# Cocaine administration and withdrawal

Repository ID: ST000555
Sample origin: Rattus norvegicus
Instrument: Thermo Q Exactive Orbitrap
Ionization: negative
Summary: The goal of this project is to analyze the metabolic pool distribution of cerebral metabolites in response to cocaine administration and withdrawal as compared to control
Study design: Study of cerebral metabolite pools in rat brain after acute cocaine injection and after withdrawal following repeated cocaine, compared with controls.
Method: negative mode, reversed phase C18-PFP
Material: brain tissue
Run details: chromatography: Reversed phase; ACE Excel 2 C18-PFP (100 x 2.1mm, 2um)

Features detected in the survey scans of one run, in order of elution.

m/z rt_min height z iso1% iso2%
309.2 0.94 6.0e3 - - -
867.1 0.94 2.2e4 1 36 -
357.1 0.94 1.1e4 - - -
200.2 0.94 5.6e3 - - -
288.2 0.95 1.2e4 - - -
949.1 0.95 1.2e4 1 37 -
567.1 0.95 5.9e3 1 24 25
263.2 0.95 5.4e3 - - -
589.1 0.96 2.5e4 1 29 9
187.2 0.96 1.4e4 1 15 -
160.0 0.96 1.1e4 - - -
205.1 0.96 9.0e3 - - -
971.1 0.96 6.3e3 1 69 -
123.1 0.96 6.1e3 - - -
542.4 0.96 5.7e3 1 42 -
611.1 0.97 9.4e3 - - -
372.1 0.98 2.2e4 1 16 -
245.2 0.98 1.6e4 1 19 -
193.1 0.98 1.5e4 - - -
226.1 0.98 1.4e4 - - -
487.1 0.98 6.0e3 - - -
243.1 0.98 3.6e4 1 13 -
255.2 0.99 1.3e4 - - -
413.3 1.00 1.8e4 1 18 -
147.1 1.00 1.1e4 - - -
872.9 1.00 9.8e3 1 52 16
249.1 1.01 6.2e3 - - -
767.0 1.02 1.3e4 1 30 -
349.2 1.03 3.6e4 1 20 -
925.2 1.03 3.2e4 1 45 13
791.4 1.03 3.1e4 1 28 9
230.1 1.03 1.9e4 1 26 -
262.1 1.03 9.8e3 1 30 -
259.1 1.03 8.4e3 - - -
196.1 1.03 8.0e3 - - -
215.2 1.03 6.9e3 - - -
362.2 1.03 6.2e3 - - -
300.0 1.03 6.0e3 1 34 -
303.1 1.04 2.2e4 1 24 -
918.3 1.04 1.2e4 1 48 -
631.1 1.04 7.0e3 - - -
121.0 1.05 2.7e4 - - -
976.3 1.05 2.5e4 - - -
978.1 1.05 2.2e4 - - -
253.1 1.05 2.2e4 - - -
975.4 1.05 1.7e4 - - -
245.2 1.05 1.5e4 1 22 12
271.1 1.05 1.4e4 - - -
394.0 1.05 1.3e4 1 13 14
154.0 1.05 1.1e4 - - -
628.1 1.05 9.6e3 1 20 -
337.1 1.05 9.4e3 1 26 24
447.1 1.05 6.1e3 - - -
131.0 1.05 5.7e3 - - -
625.1 1.05 5.5e3 - - -
976.0 1.05 2.6e4 - - -
402.1 1.05 1.7e4 1 24 -
145.0 1.05 1.5e4 1 18 -
533.2 1.05 6.5e3 1 29 -
729.1 1.05 5.7e3 1 34 -
177.0 1.05 5.4e3 - - -
217.0 1.06 1.4e4 1 13 -
530.2 1.06 6.0e3 1 36 -
242.1 1.07 1.4e4 - - -
165.0 1.08 2.5e4 1 14 -
254.1 1.08 2.2e4 - - -
362.1 1.09 7.5e3 - - -
849.1 1.09 5.4e3 1 49 -
299.1 1.11 2.6e4 1 17 -
286.1 1.12 1.1e4 - - -
577.3 1.13 2.6e4 1 24 6
168.1 1.13 1.1e4 - - -
355.1 1.13 1.1e4 1 19 -
632.1 1.13 8.6e3 1 37 8
702.1 1.13 6.8e3 1 32 -
322.2 1.13 6.2e3 1 23 -
276.1 1.14 2.3e4 1 25 -
553.0 1.14 8.4e3 1 32 -
233.1 1.15 8.0e3 - - -
170.0 1.15 6.2e3 - - -
542.2 1.15 6.2e3 1 36 -
494.1 1.17 2.5e4 1 25 5
494.8 1.17 1.7e4 - - -
361.2 1.17 8.8e3 - - -
161.0 1.17 7.5e3 - - -
494.3 1.18 3.4e4 1 18 4
359.1 1.18 7.2e3 1 35 -
929.1 1.18 6.1e3 - - -
287.2 1.18 5.8e3 - - -
187.1 1.18 5.5e3 - - -
216.1 1.19 1.4e4 1 17 -
180.1 1.20 2.0e4 1 16 -
358.1 1.21 1.4e4 - - -
235.0 1.21 8.3e3 - - -
544.2 1.21 7.9e3 1 35 -
191.1 1.23 8.3e3 - - -
236.1 1.25 1.4e4 - - -
446.9 1.25 7.9e3 1 30 -
277.2 1.25 7.4e3 - - -
466.0 1.25 1.4e4 1 26 8
